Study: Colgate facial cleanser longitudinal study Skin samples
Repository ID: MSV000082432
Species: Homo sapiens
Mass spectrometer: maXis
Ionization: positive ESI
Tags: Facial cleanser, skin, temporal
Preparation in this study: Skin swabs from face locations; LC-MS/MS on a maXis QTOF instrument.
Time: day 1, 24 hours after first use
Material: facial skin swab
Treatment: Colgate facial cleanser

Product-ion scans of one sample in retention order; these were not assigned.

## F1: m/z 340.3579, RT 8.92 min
111.117 20
124.087 12
137.132 23
183.077 7
228.163 12
281.274 5
292.738 4
299.298 13
312.058 20
321.280 15
338.341 22
340.354 100

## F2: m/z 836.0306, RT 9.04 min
81.032 20
87.044 14
121.064 12
184.065 12
203.128 12
227.200 16
241.218 26
255.231 18
339.929 12
431.955 14
543.973 11
675.985 17
807.987 22
836.034 100

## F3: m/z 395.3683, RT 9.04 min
81.074 100
101.060 80
133.105 63
151.098 47
161.132 99
187.148 85
222.141 56
250.170 81
253.134 79
295.703 45
296.088 24
309.162 59
361.261 91
393.342 56

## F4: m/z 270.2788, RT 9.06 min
127.106 21
159.110 18
192.105 13
251.204 16
252.127 15
253.183 18
254.096 12
268.265 13
270.277 100

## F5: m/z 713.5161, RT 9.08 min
99.080 3
109.066 3
124.091 2
165.159 2
233.170 2
241.163 2
261.185 2
291.225 4
293.216 3
295.148 3
322.234 2
596.327 3
710.529 4
713.512 100

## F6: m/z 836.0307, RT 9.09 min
117.090 40
175.131 25
233.159 17
233.181 34
255.155 21
267.167 19
283.267 39
293.195 20
339.237 17
488.320 19
583.967 19
675.981 21
808.011 70
836.029 100

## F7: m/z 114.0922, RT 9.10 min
113.076 14
114.093 100

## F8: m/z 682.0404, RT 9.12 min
99.078 19
117.091 92
157.125 26
175.129 38
233.175 36
281.243 16
318.914 16
325.186 17
329.208 15
383.136 20
396.252 16
597.949 100
639.990 17
679.513 22

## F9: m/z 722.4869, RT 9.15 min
327.076 30
383.141 22
439.200 46
440.199 9
495.263 41
496.265 14
497.289 7
551.329 22
552.330 12
607.387 32
608.384 8
663.450 100
664.453 38
665.459 7

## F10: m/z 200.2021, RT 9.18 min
102.092 9
200.202 100

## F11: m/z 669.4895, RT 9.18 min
76.074 7
87.046 17
99.048 7
117.090 12
309.160 8
330.095 6
385.150 7
429.081 7
449.952 7
666.532 6
666.570 7
667.506 6
667.549 7
669.486 100

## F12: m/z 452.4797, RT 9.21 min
93.071 7
155.106 4
175.117 5
200.199 8
226.216 12
227.223 7
244.227 12
245.228 6
256.254 4
265.126 5
275.274 5
348.190 4
435.383 4
452.479 100

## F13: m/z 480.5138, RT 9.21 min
123.079 6
141.162 9
175.114 7
205.121 7
217.195 6
226.216 25
227.201 8
228.230 12
237.233 9
244.229 12
270.310 8
284.294 9
465.380 6
480.509 100

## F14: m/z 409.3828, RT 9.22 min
96.090 9
109.099 11
149.130 8
151.149 8
153.069 9
177.160 9
189.165 9
205.192 11
245.230 8
257.234 8
285.249 12
299.270 9
328.305 8
409.380 100

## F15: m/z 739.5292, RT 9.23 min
80.051 5
117.092 25
153.098 7
175.133 6
228.209 5
231.162 6
281.050 5
283.264 5
299.071 5
307.187 5
359.024 5
615.945 5
737.505 7
739.532 100

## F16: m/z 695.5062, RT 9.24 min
117.086 5
125.131 3
143.102 3
199.144 3
199.174 3
227.204 3
228.197 3
283.261 3
355.269 3
416.326 3
436.236 3
693.456 3
693.572 6
695.504 100

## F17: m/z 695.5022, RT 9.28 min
81.030 12
99.079 12
117.089 14
131.088 14
145.105 12
175.105 12
179.061 15
262.153 15
299.202 16
377.219 13
379.244 15
423.383 13
679.509 12
695.501 100

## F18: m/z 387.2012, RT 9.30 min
137.057 12
141.132 21
225.184 17
231.030 29
299.072 14
322.342 19
339.359 21
362.660 22
379.893 5
385.186 20
385.286 23
387.200 100

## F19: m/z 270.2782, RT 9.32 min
233.190 12
240.233 9
254.130 7
270.275 100

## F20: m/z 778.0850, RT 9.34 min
161.121 8
227.196 9
246.917 7
249.900 7
297.928 12
429.957 7
449.960 12
561.967 8
690.463 7
693.990 100
695.005 16
736.056 14
737.034 14
778.087 45

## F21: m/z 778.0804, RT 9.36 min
227.204 10
244.929 7
267.242 7
279.165 6
317.934 9
357.949 8
409.940 6
469.962 7
541.965 9
693.993 100
694.983 8
695.026 6
736.031 21
778.088 30

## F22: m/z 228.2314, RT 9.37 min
127.112 8
166.093 6
169.081 5
193.168 8
200.979 9
209.139 8
209.157 10
210.190 10
211.175 5
214.121 5
228.230 100

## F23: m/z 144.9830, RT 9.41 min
85.060 3
103.956 11
121.966 67
123.970 4
131.962 10
144.982 100

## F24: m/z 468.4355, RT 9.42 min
95.058 8
109.098 14
122.099 14
184.138 7
197.191 8
224.755 6
226.220 100
227.196 10
239.147 9
244.225 24
245.228 17
409.194 9
468.431 10

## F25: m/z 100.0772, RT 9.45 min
98.062 16
100.075 100

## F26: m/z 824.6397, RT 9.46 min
115.076 9
124.081 11
171.141 7
199.171 28
200.162 8
227.203 85
228.209 16
255.232 100
256.232 36
283.260 35
311.292 10
553.361 8
822.029 9
824.650 36

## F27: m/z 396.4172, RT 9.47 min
85.102 12
109.101 11
159.115 13
163.147 12
196.114 11
199.065 11
215.184 8
249.153 7
284.292 12
327.184 12
340.357 13
396.417 100

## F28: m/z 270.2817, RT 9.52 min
111.047 6
157.095 11
179.174 6
229.245 11
235.150 6
270.279 100

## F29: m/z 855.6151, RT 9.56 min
161.129 9
173.155 11
177.168 6
227.201 16
241.209 6
281.247 9
284.998 7
371.088 6
447.279 6
522.125 7
810.001 9
851.665 6
852.672 7
855.620 100

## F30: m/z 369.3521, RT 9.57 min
137.099 15
147.122 19
161.130 36
175.149 15
177.163 15
201.166 11
205.195 24
234.178 12
243.210 15
268.263 15
297.277 11
311.200 11
355.066 14
369.349 100

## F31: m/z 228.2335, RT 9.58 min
105.071 25
149.060 14
169.123 17
199.140 13
209.151 20
228.235 100

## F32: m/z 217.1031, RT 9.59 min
198.184 9
215.087 11
217.106 100

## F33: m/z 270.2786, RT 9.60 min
125.096 11
228.099 12
228.228 11
233.148 15
240.228 9
252.167 8
270.276 100

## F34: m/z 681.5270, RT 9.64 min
101.094 4
152.083 6
175.140 5
203.124 4
233.172 4
254.220 6
292.296 5
334.308 4
465.933 4
597.947 11
599.950 6
640.000 4
679.530 6
681.531 100

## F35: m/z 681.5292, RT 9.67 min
97.066 3
177.111 4
262.895 3
309.298 3
353.913 4
551.342 4
597.951 10
599.948 4
625.379 4
642.007 5
678.446 3
679.453 3
679.534 3
681.529 100

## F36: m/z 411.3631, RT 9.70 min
89.062 16
103.064 10
161.137 11
164.156 11
165.130 9
175.116 9
205.209 10
275.263 9
279.094 12
353.325 8
375.263 8
380.382 12
409.379 14
411.368 100

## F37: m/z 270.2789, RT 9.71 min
153.091 17
157.105 9
171.099 12
175.149 8
233.186 11
252.187 7
253.174 8
270.277 100

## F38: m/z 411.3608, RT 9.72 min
101.057 14
121.101 13
149.130 12
175.111 25
191.183 14
214.172 13
217.162 17
219.115 16
255.189 14
276.277 14
365.967 20
366.240 18
377.307 19
411.358 100

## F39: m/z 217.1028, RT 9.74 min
109.102 19
217.103 100

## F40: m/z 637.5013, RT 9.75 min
225.163 7
231.205 10
250.152 11
260.240 8
262.244 10
279.233 11
311.262 10
365.304 11
381.403 7
620.600 8
632.560 7
635.513 7
635.563 8
637.500 100

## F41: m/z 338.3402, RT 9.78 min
95.080 19
97.004 16
98.115 15
163.148 14
195.175 20
227.216 11
247.134 18
250.171 15
260.211 4
280.213 13
303.207 13
320.186 5
338.339 100

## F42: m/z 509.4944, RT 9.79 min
183.220 13
226.217 80
227.216 12
233.191 7
244.229 32
254.247 100
255.249 21
271.274 20
272.266 17
281.304 15
282.281 26
299.304 11
310.315 7
311.321 8

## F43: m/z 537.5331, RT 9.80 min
87.045 10
204.119 8
226.224 8
229.113 8
281.293 18
282.276 100
283.279 27
295.198 7
299.296 12
300.296 15
301.292 9
328.318 11
475.296 10
537.532 58

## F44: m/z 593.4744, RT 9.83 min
104.069 4
210.120 3
218.199 3
219.126 3
282.248 6
310.305 11
310.329 7
311.304 4
312.270 3
312.327 6
355.081 3
577.511 3
591.488 5
593.476 100

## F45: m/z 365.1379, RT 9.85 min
195.115 81
203.144 100
207.144 89
259.201 65
303.153 52
306.158 53
307.184 56
311.204 73
323.160 42

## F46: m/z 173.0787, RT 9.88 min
114.090 17
173.076 100

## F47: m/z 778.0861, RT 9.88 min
228.202 12
357.951 17
367.210 13
409.936 16
429.941 16
449.959 21
521.964 12
561.978 31
664.632 11
693.991 100
695.006 38
736.037 32
737.040 16
778.092 23

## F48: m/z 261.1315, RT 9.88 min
86.059 17
95.086 18
99.088 11
107.071 20
134.068 13
199.103 13
259.211 14
261.132 100

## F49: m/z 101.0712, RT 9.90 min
100.077 11
100.112 12
101.071 100
101.111 7

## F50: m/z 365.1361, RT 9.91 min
155.103 5
204.050 6
247.086 6
282.822 7
305.175 9
308.117 6
323.151 11
347.187 3
363.152 3
363.181 6
365.131 100

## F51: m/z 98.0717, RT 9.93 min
80.940 60
98.072 100

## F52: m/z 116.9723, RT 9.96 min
92.952 11
94.948 12
95.955 8
99.969 4
106.949 5
116.972 100

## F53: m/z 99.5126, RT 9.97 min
78.003 72
84.946 60
87.003 90
87.998 90
92.946 39
97.009 100
97.955 44
98.006 85

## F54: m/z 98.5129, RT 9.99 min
82.996 6
87.008 100
88.006 48
89.006 24
90.953 28
96.012 32

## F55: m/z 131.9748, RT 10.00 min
104.004 6
104.958 28
112.033 12
113.964 87
120.041 21
120.964 23
121.970 15
131.973 100

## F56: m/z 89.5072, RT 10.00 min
78.000 15
87.006 100
88.007 5
